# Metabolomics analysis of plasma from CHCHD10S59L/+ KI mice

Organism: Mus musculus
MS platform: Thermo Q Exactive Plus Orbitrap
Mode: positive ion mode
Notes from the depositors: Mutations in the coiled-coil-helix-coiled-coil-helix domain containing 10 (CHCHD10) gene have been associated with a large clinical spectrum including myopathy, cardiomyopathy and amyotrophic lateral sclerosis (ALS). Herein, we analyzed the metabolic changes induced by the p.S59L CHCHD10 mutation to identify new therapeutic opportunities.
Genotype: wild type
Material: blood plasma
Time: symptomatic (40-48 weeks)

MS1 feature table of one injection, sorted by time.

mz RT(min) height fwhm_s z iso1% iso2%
756.557 7.20 1.0e6 7 - - -
316.138 7.21 2.2e6 23 1 15 -
112.076 7.21 5.7e5 27 - - -
295.159 7.22 1.0e6 18 - - -
119.017 7.22 6.2e5 9 - - -
74.097 7.26 1.1e6 11 - - -
732.556 7.26 8.3e5 4 1 44 -
188.069 7.26 2.9e6 5 1 6 7
151.116 7.27 2.5e6 8 1 9 -
61.041 7.27 8.3e5 5 - - -
266.139 7.27 6.6e5 6 - - -
176.092 7.28 1.8e6 102 - - -
122.097 7.28 1.3e6 42 - - -
144.066 7.28 1.2e6 40 - - -
74.061 7.28 5.1e5 4 - - -
176.011 7.28 3.0e6 6 1 9 8
83.061 7.28 1.2e6 30 - - -
734.572 7.28 1.0e6 4 - - -
174.149 7.28 7.7e5 7 1 12 -
160.037 7.29 1.9e6 6 1 9 -
88.076 7.29 1.3e6 24 - - -
280.155 7.29 5.6e5 6 - - -
132.021 7.30 7.6e5 6 1 9 -
70.066 7.31 5.4e5 6 - - -
115.087 7.32 1.5e6 3 - - -
200.090 7.32 5.6e5 9 - - -
338.208 7.33 5.6e5 8 1 23 -
61.041 7.34 8.9e5 4 - - -
100.076 7.34 2.4e6 6 1 6 -
87.045 7.34 9.8e5 6 - - -
70.066 7.34 7.4e5 5 - - -
137.069 7.34 6.0e5 6 - - -
102.092 7.35 3.4e6 14 1 6 -
123.092 7.35 7.4e5 8 - - -
115.087 7.36 2.1e6 5 - - -
86.909 7.36 1.7e6 10 - - -
164.129 7.37 1.4e6 11 - - -
338.120 7.37 5.3e5 22 - - -
788.547 7.38 1.3e6 5 1 52 -
772.552 7.38 1.0e6 4 1 48 -
61.041 7.39 7.9e5 2 - - -
118.073 7.39 6.0e5 2 - - -
273.218 7.40 7.9e5 16 - - -
193.998 7.40 7.5e5 8 - - -
314.000 7.41 1.0e6 11 1 11 -
70.066 7.41 5.9e5 2 - - -
72.098 7.42 6.5e5 2 - - -
88.076 7.43 9.8e5 3 - - -
369.100 7.43 8.0e5 12 - - -
301.112 7.45 1.1e6 11 - - -
298.026 7.45 1.4e6 12 1 11 -
83.061 7.45 1.1e6 10 - - -
163.054 7.45 7.8e5 12 - - -
80.050 7.45 6.4e5 11 - - -
178.025 7.46 2.9e6 13 - - -
119.084 7.46 8.5e5 12 - - -
96.081 7.46 1.5e6 11 - - -
61.041 7.48 8.2e5 11 - - -
356.065 7.50 5.7e5 9 - - -
210.111 7.51 2.1e6 2 1 10 -
170.118 7.51 1.5e6 4 1 13 -
80.949 7.51 1.2e6 7 - - -
72.098 7.51 7.2e5 2 - - -
96.922 7.51 6.1e5 9 - - -
118.121 7.51 5.2e5 6 - - -
342.140 7.51 9.6e5 1 - - -
72.088 7.52 1.6e6 9 1 4 -
118.100 7.52 1.1e6 6 - - -
72.066 7.52 7.1e5 5 - - -
114.056 7.52 6.3e5 24 - - -
134.082 7.53 2.4e6 88 - - -
72.088 7.54 8.8e5 3 - - -
72.098 7.54 6.4e5 5 - - -
86.097 7.55 3.0e6 11 1 6 -
790.563 7.56 9.1e5 8 - - -
758.572 7.56 5.4e5 1 1 60 -
172.134 7.58 6.6e5 28 - - -
192.061 7.58 5.1e5 9 - - -
98.985 7.59 7.7e5 9 - - -
74.024 7.59 8.9e5 10 - - -
61.041 7.60 7.6e5 2 - - -
203.041 7.62 5.0e5 12 - - -
131.082 7.62 1.7e6 10 1 6 -
154.098 7.63 7.0e5 5 - - -
114.056 7.64 6.6e5 3 - - -
201.053 7.64 5.5e5 8 - - -
159.077 7.65 2.5e6 10 1 8 -
244.155 7.65 6.5e5 6 1 15 -
245.125 7.66 2.6e6 13 - - -
61.041 7.69 7.4e5 14 - - -
80.949 7.70 1.6e6 1 - - -
319.151 7.70 1.2e6 11 1 14 -
82.946 7.70 6.1e5 1 - - -
216.923 7.70 5.7e5 2 - - -
173.093 7.70 5.7e5 2 - - -
182.986 7.70 5.5e5 4 - - -
174.149 7.71 7.4e5 7 1 12 -
84.082 7.72 7.8e5 11 1 6 -
134.082 7.72 2.2e6 4 - - -
114.067 7.74 1.3e6 19 - - -
150.078 7.76 5.9e5 11 1 9 -
200.090 7.77 7.6e5 16 - - -
114.056 7.79 6.2e5 11 - - -
172.095 7.79 8.8e5 13 1 8 -
123.056 7.80 9.3e5 10 1 8 -
255.098 7.80 5.2e5 9 1 14 -
88.076 7.81 1.4e6 28 - - -
374.209 7.81 5.9e5 10 1 23 -
144.066 7.82 1.1e6 25 - - -
74.097 7.83 1.1e6 21 - - -
240.102 7.83 2.5e6 6 1 17 -
170.118 7.83 2.1e6 9 1 9 -
650.441 7.84 6.9e5 12 1 39 -
210.111 7.85 2.1e6 4 1 8 -
86.061 7.85 8.4e5 39 - - -
114.055 7.85 5.8e5 6 - - -
85.029 7.87 1.8e6 2 - - -
86.061 7.88 9.9e5 1 - - -
74.061 7.88 5.1e5 35 - - -
678.473 7.88 6.0e5 6 - - -
500.244 7.88 6.0e5 7 - - -
270.111 7.89 1.2e6 5 1 16 -
195.063 7.89 1.0e6 4 - - -
194.139 7.89 6.5e5 5 - - -
86.061 7.89 1.1e6 6 - - -
85.029 7.90 2.2e6 4 - - -
173.081 7.91 1.6e6 3 - - -
144.102 7.91 6.0e5 5 - - -
104.079 7.91 2.0e6 2 - - -
61.041 7.91 9.3e5 10 - - -
104.135 7.92 2.0e6 3 - - -
59.074 7.93 8.7e5 2 - - -
74.061 7.94 7.3e5 8 - - -
146.081 7.95 3.6e6 6 - - -
335.255 7.95 1.6e6 4 - - -
59.074 7.98 1.4e6 3 - - -
88.076 7.98 1.3e6 3 - - -
245.181 7.98 1.3e6 8 - - -
112.076 7.98 6.8e5 43 - - -
134.081 7.98 2.6e6 18 - - -
207.207 7.99 3.3e6 8 - - -
59.074 7.99 1.4e6 2 - - -
546.283 7.99 6.5e5 5 - - -
233.152 8.00 7.9e5 4 - - -
339.159 8.01 1.0e6 6 - - -
59.074 8.03 1.1e6 2 - - -
203.082 8.03 5.3e5 14 - - -
88.076 8.03 1.1e6 3 - - -
105.122 8.03 7.9e5 7 - - -
83.061 8.04 1.4e6 3 - - -
104.081 8.05 2.6e6 1 - - -
104.024 8.05 1.0e6 4 - - -
104.192 8.06 9.0e5 2 - - -
318.096 8.06 6.0e5 3 - - -
650.441 8.07 9.2e5 2 - - -
170.118 8.07 1.3e6 2 - - -
281.143 8.07 1.0e6 5 - - -
104.085 8.08 1.1e6 6 - - -
324.104 8.08 8.3e5 5 - - -
233.154 8.08 9.6e5 3 - - -
104.024 8.08 8.9e5 3 - - -
243.180 8.08 8.0e5 2 - - -
146.082 8.08 2.7e6 2 - - -
59.074 8.08 1.0e6 3 - - -
302.126 8.09 1.4e6 3 - - -
104.087 8.09 1.1e6 7 - - -
104.089 8.09 1.0e6 2 - - -
318.098 8.09 5.8e5 2 - - -
150.111 8.10 3.9e6 2 - - -
206.100 8.10 3.4e6 2 - - -
302.117 8.10 1.5e6 2 - - -
61.041 8.11 9.6e5 7 - - -
104.071 8.12 7.7e5 3 - - -
651.443 8.12 5.1e5 5 - - -
104.080 8.12 3.2e6 2 - - -
339.161 8.12 9.8e5 3 - - -
333.051 8.12 5.6e5 3 - - -
259.093 8.13 6.7e5 14 - - -
58.066 8.14 2.4e6 2 - - -
650.441 8.14 1.3e6 6 - - -
143.118 8.15 8.8e5 4 - - -
439.143 8.15 5.8e5 5 - - -
126.092 8.16 7.4e5 6 - - -
263.133 8.16 1.1e6 13 - - -
120.102 8.16 5.6e5 14 - - -
170.118 8.16 1.7e6 15 1 11 -
74.097 8.16 1.2e6 3 - - -
281.143 8.16 1.0e6 10 - - -
188.129 8.16 6.0e5 13 - - -
226.083 8.17 5.8e5 6 - - -
246.095 8.18 1.8e6 12 1 11 -
302.122 8.18 3.5e6 11 1 14 -
318.096 8.18 1.0e6 9 - - -
230.052 8.18 7.8e5 8 - - -
100.076 8.18 7.6e5 16 - - -
245.187 8.18 7.4e5 5 - - -
318.192 8.19 3.4e6 4 1 15 -
309.179 8.19 8.0e5 5 - - -
201.053 8.19 6.8e5 7 - - -
207.106 8.19 5.4e5 41 - - -
224.113 8.19 2.2e6 14 - - -
287.197 8.19 1.1e6 6 - - -
104.136 8.19 9.8e5 3 - - -
61.041 8.20 8.9e5 4 - - -
188.092 8.20 7.8e5 8 - - -
224.044 8.21 2.5e6 8 - - -
114.092 8.21 9.6e5 19 - - -
209.073 8.21 5.2e5 8 - - -
104.071 8.21 2.1e6 9 - - -
76.077 8.21 8.4e5 5 - - -
58.066 8.22 6.7e5 3 - - -
304.213 8.22 5.2e5 8 - - -
187.085 8.23 7.6e5 9 - - -
230.089 8.24 6.6e5 6 1 11 -
118.087 8.25 3.8e6 18 - - -
100.113 8.25 7.4e5 8 - - -
230.139 8.25 5.4e5 6 - - -
146.118 8.26 3.3e6 8 1 9 -
83.061 8.26 8.4e5 2 - - -
76.077 8.27 8.2e5 9 - - -
61.041 8.27 7.8e5 2 - - -
666.436 8.29 2.8e6 6 1 35 10
688.419 8.29 6.6e5 7 1 39 -
209.090 8.29 1.4e6 7 1 8 -
88.076 8.29 1.4e6 11 - - -
636.426 8.32 6.9e5 7 1 41 -
131.118 8.33 5.6e5 7 - - -
319.151 8.33 6.2e5 3 - - -
58.066 8.33 6.0e5 2 - - -
313.188 8.34 1.6e6 9 1 16 -
202.119 8.34 2.3e6 7 1 11 -
158.093 8.34 2.2e6 9 - - -
156.102 8.34 5.4e5 5 - - -
86.061 8.35 6.7e5 8 - - -
270.157 8.35 6.4e5 11 - - -
102.056 8.36 2.6e6 3 - - -
116.071 8.36 3.1e6 19 - - -
120.102 8.36 5.4e5 8 - - -
160.082 8.37 1.4e6 3 - - -
160.077 8.37 5.2e5 1 - - -
59.073 8.37 1.1e6 2 - - -
101.060 8.38 2.8e6 2 - - -
325.174 8.38 5.3e5 8 - - -
59.050 8.38 5.8e5 2 - - -
60.082 8.39 1.3e6 4 - - -
182.116 8.40 5.5e5 6 - - -
101.060 8.41 3.5e6 2 - - -
161.158 8.41 6.5e5 7 - - -
160.398 8.41 5.2e5 7 - - -
318.096 8.41 1.2e6 9 - - -
238.111 8.41 8.5e5 9 - - -
230.089 8.42 1.1e6 9 - - -
83.061 8.42 9.9e5 8 - - -
335.170 8.42 6.8e5 4 - - -
188.067 8.42 6.7e5 6 - - -
59.074 8.42 1.4e6 5 - - -
59.050 8.42 6.9e5 4 - - -
83.050 8.42 5.3e5 3 - - -
319.260 8.42 9.5e5 3 - - -
374.230 8.42 5.9e5 5 - - -
324.193 8.42 5.1e5 8 - - -
652.421 8.43 9.6e5 5 1 41 -
319.151 8.43 7.2e5 3 - - -
120.102 8.43 5.6e5 2 - - -
198.044 8.43 5.2e5 5 - - -
271.141 8.43 1.0e6 10 - - -
101.060 8.44 2.9e6 3 - - -
210.111 8.44 1.2e6 7 - - -
59.074 8.45 1.1e6 6 - - -
305.070 8.45 1.0e6 10 - - -
231.171 8.46 7.1e5 5 - - -
674.403 8.46 5.3e5 4 - - -
128.071 8.46 1.7e6 29 1 13 -
294.155 8.46 7.9e5 28 - - -
160.097 8.46 1.5e6 12 - - -
116.071 8.47 3.4e6 5 - - -
105.111 8.47 2.3e6 10 - - -
160.187 8.47 2.1e6 7 - - -
84.045 8.47 1.3e6 9 - - -
160.077 8.47 5.5e5 3 - - -
180.004 8.48 1.0e6 10 - - -
88.076 8.49 1.8e6 12 - - -
299.197 8.49 1.1e6 8 1 27 -
75.064 8.50 9.4e5 9 - - -
122.070 8.50 5.2e5 8 - - -
316.176 8.50 6.8e5 5 - - -
121.069 8.51 3.0e6 9 - - -
101.060 8.51 2.1e6 3 - - -
345.239 8.51 1.7e6 8 1 24 -
122.097 8.51 1.5e6 37 - - -
83.061 8.51 1.2e6 11 - - -
160.078 8.51 1.1e6 2 - - -
703.577 8.51 6.9e5 8 1 67 -
367.222 8.51 6.0e5 5 - - -
106.087 8.51 1.8e6 24 - - -
112.076 8.51 7.5e5 43 - - -
144.066 8.52 1.5e6 31 - - -
61.041 8.52 9.7e5 30 - - -
144.102 8.52 2.2e6 8 - - -
256.131 8.52 5.2e5 7 - - -
245.150 8.53 2.3e6 10 - - -
160.079 8.53 1.1e6 3 1 15 -
568.187 8.53 5.1e5 7 - - -
267.132 8.54 6.0e5 5 - - -
160.113 8.54 2.7e6 2 - - -
217.119 8.54 1.2e6 9 1 10 -
114.067 8.57 1.8e6 16 - - -
72.082 8.57 1.3e6 2 1 7 -
211.108 8.57 6.2e5 25 - - -
203.122 8.63 7.4e5 12 - - -
316.177 8.63 8.2e5 5 - - -
525.192 8.64 8.6e5 9 - - -
159.066 8.64 2.3e6 5 - - -
85.029 8.65 2.8e6 4 - - -
84.082 8.65 2.3e6 8 - - -
173.129 8.65 1.4e6 8 1 10 -
240.121 8.65 1.2e6 5 - - -
58.066 8.65 1.1e6 7 - - -
238.080 8.65 6.6e5 6 - - -
88.076 8.65 1.5e6 4 - - -
81.045 8.65 7.7e5 2 - - -
281.148 8.66 7.5e5 8 - - -
131.090 8.68 1.9e6 8 1 11 -
259.166 8.70 1.1e6 9 - - -
88.076 8.70 1.4e6 15 1 6 -
170.118 8.72 1.4e6 12 1 11 -
168.114 8.72 5.5e5 5 - - -
174.088 8.72 8.1e5 8 - - -
307.164 8.72 7.9e5 7 - - -
285.182 8.73 1.8e6 8 1 16 -
304.176 8.74 2.3e6 5 1 17 -
246.109 8.74 1.4e6 8 1 18 -
81.046 8.75 1.3e6 8 1 6 -
140.043 8.76 5.6e5 5 - - -
703.578 8.77 2.4e6 4 1 46 -
172.072 8.78 3.0e6 7 - - -
203.103 8.78 1.4e6 6 1 10 -
638.405 8.78 1.7e6 4 1 35 9
231.171 8.78 1.1e6 6 - - -
295.164 8.78 9.7e5 7 1 14 -
701.562 8.78 8.8e5 4 1 45 -
186.077 8.78 7.3e5 5 - - -
334.141 8.78 6.4e5 6 - - -
194.054 8.78 6.1e5 6 - - -
225.085 8.78 5.9e5 5 - - -
285.157 8.78 5.4e5 5 1 13 -
124.040 8.79 2.5e6 5 1 8 -
256.082 8.79 1.3e6 6 1 16 -
282.182 8.79 5.9e5 4 1 23 -
273.182 8.80 2.2e6 5 1 15 -
622.410 8.80 8.0e5 6 1 40 -
91.059 8.82 2.1e6 7 - - -
134.019 8.82 1.8e6 3 - - -
172.134 8.84 5.8e5 33 - - -
670.382 8.84 5.5e5 5 - - -
116.039 8.84 9.8e5 2 - - -
144.066 8.85 3.2e6 8 - - -
530.295 8.85 1.7e6 7 1 26 -
552.277 8.85 1.4e6 4 - - -
116.104 8.85 1.5e6 2 - - -
206.041 8.85 8.3e5 4 - - -
568.251 8.85 5.1e5 4 1 28 -
373.094 8.86 5.0e5 4 - - -
321.154 8.86 1.1e6 3 1 14 -
116.037 8.86 9.9e5 3 - - -
118.078 8.86 9.3e5 8 - - -
337.128 8.86 8.7e5 3 - - -
71.063 8.87 5.6e5 2 - - -
160.035 8.88 3.5e6 4 - - -
150.014 8.88 7.7e5 1 - - -
98.061 8.89 8.2e5 7 - - -
266.124 8.90 1.9e6 11 1 11 -
330.203 8.90 1.2e6 6 1 20 -
290.136 8.90 1.0e6 3 1 20 -
180.102 8.90 6.7e5 9 - - -
302.208 8.90 3.5e6 7 1 17 -
203.140 8.90 3.3e6 4 - - -
186.113 8.90 3.2e6 8 - - -
88.040 8.90 3.2e6 2 - - -
217.119 8.90 8.3e5 7 - - -
336.193 8.90 5.6e5 22 - - -
240.099 8.90 5.4e5 3 - - -
288.095 8.90 5.0e5 5 - - -
117.068 8.91 2.3e6 8 1 7 -
100.076 8.91 5.5e5 2 - - -
492.309 8.92 1.1e6 5 - - -
68.050 8.92 8.2e5 7 - - -
232.155 8.92 1.9e6 4 1 9 -
319.151 8.92 9.6e5 3 - - -
186.088 8.93 2.7e6 4 - - -
142.948 8.94 1.7e6 10 - - -
83.061 8.96 1.6e6 12 - - -
107.054 8.96 1.1e6 8 - - -
116.104 8.96 9.9e5 4 - - -
61.041 8.96 9.5e5 13 - - -
283.129 8.97 5.7e5 6 1 16 -
176.067 8.97 2.2e6 6 1 7 -
610.374 8.97 3.0e6 5 1 34 7
158.118 8.97 5.1e5 10 - - -
164.930 8.98 6.3e5 10 - - -
